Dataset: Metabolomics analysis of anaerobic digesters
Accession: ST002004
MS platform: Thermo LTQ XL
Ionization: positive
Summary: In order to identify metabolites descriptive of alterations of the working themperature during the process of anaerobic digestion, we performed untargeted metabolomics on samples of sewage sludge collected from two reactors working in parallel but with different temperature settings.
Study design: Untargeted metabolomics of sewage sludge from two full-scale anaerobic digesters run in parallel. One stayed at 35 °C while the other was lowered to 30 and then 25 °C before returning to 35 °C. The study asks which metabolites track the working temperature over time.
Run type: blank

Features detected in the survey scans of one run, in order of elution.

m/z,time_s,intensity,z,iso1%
117.113,1207,1.3e4,-,-
316.001,1207,9.3e3,-,-
268.103,1207,1.2e4,-,-
240.999,1207,5.3e3,-,-
146.093,1209,2.5e4,-,-
524.306,1209,8.7e3,-,-
194.117,1209,8.1e3,-,-
81.044,1209,6.6e3,-,-
480.280,1210,1.0e4,-,-
206.992,1210,7.1e3,-,-
325.072,1211,1.8e4,-,-
288.117,1211,1.7e4,-,-
306.263,1211,1.3e4,-,-
164.094,1211,1.1e4,-,-
459.350,1211,1.0e4,-,-
321.130,1211,6.9e3,-,-
243.287,1212,9.9e3,-,-
120.966,1214,1.3e4,-,-
59.047,1214,6.6e3,-,-
200.027,1216,8.6e3,-,-
207.158,1216,8.3e3,-,-
325.073,1216,2.1e4,-,-
326.067,1216,1.6e4,-,-
81.044,1217,1.1e4,-,-
204.995,1217,1.0e4,-,-
82.970,1217,9.7e3,-,-
118.086,1219,2.7e4,-,-
165.107,1219,2.0e4,-,-
56.049,1220,7.6e3,-,-
419.276,1221,8.1e3,-,-
268.097,1222,2.9e4,-,-
158.984,1222,9.6e3,-,-
611.355,1224,7.7e3,-,-
124.086,1224,6.8e3,-,-
140.001,1225,2.4e5,1,4
330.336,1225,1.0e4,-,-
109.076,1225,8.6e3,-,-
200.019,1225,8.0e3,-,-
398.002,1226,1.4e4,-,-
241.528,1226,6.0e3,-,-
146.095,1227,7.6e3,-,-
81.987,1228,3.2e4,-,-
60.057,1228,1.2e4,-,-
289.113,1228,9.0e3,-,-
206.992,1228,7.0e3,-,-
277.104,1228,5.5e3,-,-
165.109,1229,3.0e5,-,-
74.096,1229,1.2e5,-,-
64.015,1229,1.2e5,-,-
77.071,1229,1.2e4,-,-
138.938,1229,1.1e4,-,-
155.154,1229,9.3e3,-,-
61.047,1229,8.2e3,-,-
436.253,1229,7.5e3,-,-
288.118,1230,1.8e4,-,-
224.128,1230,6.9e3,-,-
172.152,1230,5.8e3,-,-
164.106,1232,4.6e4,-,-
503.376,1232,1.1e4,-,-
217.049,1232,5.6e3,-,-
114.091,1234,1.8e4,-,-
286.107,1234,1.4e4,-,-
124.086,1234,9.5e3,-,-
168.122,1234,8.6e3,-,-
247.209,1234,7.6e3,-,-
164.120,1234,1.5e4,-,-
277.104,1234,8.1e3,-,-
165.965,1234,7.9e3,-,-
158.986,1234,7.5e3,-,-
200.019,1234,7.2e3,-,-
274.237,1234,6.2e3,-,-
165.109,1235,3.4e5,-,-
181.028,1235,2.6e5,-,-
192.141,1235,5.6e4,1,14
166.116,1235,1.0e4,-,-
207.159,1235,8.4e3,-,-
109.076,1235,7.7e3,-,-
378.321,1235,7.5e3,-,-
406.202,1236,1.2e4,-,-
98.975,1236,1.0e4,-,-
459.351,1236,8.9e3,-,-
147.093,1236,5.9e3,-,-
107.055,1236,5.9e3,-,-
139.990,1237,9.4e3,-,-
414.953,1237,8.6e3,-,-
163.132,1237,8.0e3,-,-
321.130,1237,6.1e3,-,-
59.053,1237,5.8e3,-,-
166.106,1238,1.9e5,-,-
164.124,1238,8.5e3,-,-
59.067,1238,5.9e3,-,-
164.123,1239,1.2e4,-,-
435.250,1240,1.9e4,-,-
274.273,1240,1.7e4,-,-
325.069,1240,1.2e4,-,-
178.125,1241,2.5e4,-,-
164.140,1242,2.0e4,-,-
164.079,1242,2.0e4,-,-
286.128,1242,7.9e3,-,-
449.216,1242,7.7e3,-,-
165.109,1243,3.3e5,-,-
325.072,1243,1.5e4,-,-
77.004,1243,7.6e3,-,-
200.026,1244,1.7e4,-,-
80.993,1244,1.1e4,-,-
480.280,1244,1.0e4,-,-
611.354,1244,8.6e3,-,-
294.929,1244,7.8e3,-,-
95.060,1244,5.6e3,-,-
170.128,1245,2.2e4,-,-
286.120,1245,2.0e4,-,-
328.320,1245,7.3e3,-,-
155.154,1246,7.7e3,-,-
507.327,1246,6.3e3,-,-
262.201,1247,7.4e3,-,-
217.049,1247,6.7e3,-,-
146.094,1248,3.0e4,-,-
117.113,1248,1.8e4,-,-
330.336,1248,1.1e4,-,-
98.975,1248,1.0e4,-,-
289.113,1248,1.0e4,-,-
237.979,1248,8.5e3,-,-
69.044,1248,5.9e3,-,-
112.896,1249,1.6e4,-,-
165.109,1251,3.7e5,-,-
64.015,1251,1.2e5,-,-
274.237,1251,6.5e3,-,-
325.072,1251,1.8e4,-,-
222.152,1251,7.1e3,-,-
79.029,1252,6.0e3,-,-
372.346,1252,5.7e3,-,-
81.987,1253,3.0e4,-,-
164.103,1253,2.9e4,-,-
164.125,1253,7.6e3,-,-
131.162,1253,7.4e3,-,-
267.172,1253,6.4e3,-,-
609.175,1254,7.7e3,-,-
59.047,1254,6.7e3,-,-
269.101,1254,5.5e3,-,-
158.985,1255,9.6e3,-,-
165.115,1256,1.8e4,-,-
326.067,1256,1.5e4,-,-
164.099,1256,1.4e4,-,-
358.367,1256,1.3e4,-,-
183.047,1256,1.0e4,-,-
411.321,1257,9.0e3,-,-
172.152,1258,7.1e3,-,-
200.026,1258,6.3e3,-,-
165.109,1259,3.2e5,-,-
164.120,1259,1.7e4,-,-
164.129,1259,6.3e3,-,-
224.128,1260,8.6e3,-,-
611.354,1260,8.5e3,-,-
164.140,1261,1.3e4,-,-
98.975,1261,9.6e3,-,-
524.305,1261,8.6e3,-,-
165.107,1262,2.2e4,-,-
326.068,1262,2.0e4,-,-
286.106,1262,1.9e4,-,-
164.100,1262,1.7e4,-,-
153.090,1262,1.5e4,-,-
124.095,1262,1.3e4,-,-
499.374,1262,9.9e3,-,-
59.062,1262,6.9e3,-,-
117.113,1263,1.7e4,-,-
164.080,1263,8.7e3,-,-
399.999,1264,9.4e3,-,-
120.966,1264,8.0e3,-,-
164.116,1266,3.1e4,-,-
165.965,1266,1.1e4,-,-
378.321,1266,7.9e3,-,-
69.044,1266,6.6e3,-,-
208.991,1266,5.8e3,-,-
164.100,1267,1.7e4,-,-
112.896,1267,1.7e4,-,-
164.094,1267,8.6e3,-,-
164.090,1267,7.3e3,-,-
114.091,1268,1.5e4,-,-
146.099,1269,1.3e4,-,-
77.071,1269,1.0e4,-,-
356.351,1269,7.1e3,-,-
158.986,1269,5.7e3,-,-
325.073,1269,1.7e4,-,-
222.163,1269,8.6e3,-,-
112.895,1270,2.7e4,-,-
146.093,1270,2.3e4,-,-
83.060,1270,1.0e4,-,-
325.069,1270,8.4e3,-,-
59.073,1270,6.8e3,-,-
141.005,1270,6.2e3,-,-
130.058,1270,5.3e3,-,-
384.082,1271,1.2e4,-,-
98.975,1271,6.8e3,-,-
241.049,1272,1.3e4,-,-
458.346,1273,3.8e4,1,41
370.294,1273,2.3e4,-,-
455.347,1273,1.8e4,-,-
419.276,1273,1.8e4,-,-
242.087,1273,1.8e4,-,-
372.346,1273,1.2e4,-,-
